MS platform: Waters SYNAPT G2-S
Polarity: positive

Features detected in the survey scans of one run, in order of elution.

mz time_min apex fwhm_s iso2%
875.223 3.63 1.3e3 7 -
687.174 3.63 9.5e2 3 -
1023.258 3.63 9.4e2 11 -
907.215 3.64 1.8e3 3 -
1095.271 3.64 1.0e3 15 80
115.019 3.64 9.8e2 59 -
486.483 3.69 1.1e3 7 -
907.215 3.69 1.8e3 5 -
948.242 3.69 1.1e3 14 -
1096.268 3.70 1.1e3 8 -
1057.250 3.78 8.8e2 4 -
981.240 3.79 1.0e3 2 -
1055.237 3.81 1.0e3 4 -
1056.247 3.85 1.9e3 35 -
761.185 3.85 1.3e3 36 -
284.321 3.85 9.6e2 5 -
980.231 3.85 1.9e3 40 -
237.052 3.85 1.0e3 15 -
93.000 3.93 9.2e2 14 -
687.174 3.93 8.9e2 3 -
980.234 3.94 1.9e3 6 105
758.186 3.95 4.6e3 155 -
832.201 3.95 3.3e3 113 -
1054.246 3.95 1.6e3 34 -
834.209 3.95 1.2e3 4 -
908.215 3.95 2.1e3 26 -
684.171 3.96 5.1e3 169 -
833.202 3.96 2.9e3 93 -
906.216 3.96 2.3e3 53 -
835.199 3.96 1.2e3 26 -
113.004 3.96 1.1e3 5 -
161.040 3.96 1.0e3 15 -
119.014 4.03 9.4e2 18 -
1130.262 4.03 1.2e3 10 -
263.097 4.03 8.8e2 24 -
759.186 4.04 3.3e3 179 -
536.146 4.07 1.0e3 3 -
909.215 4.10 1.2e3 12 -
1128.264 4.11 1.0e3 3 97
982.231 4.13 1.7e3 13 -
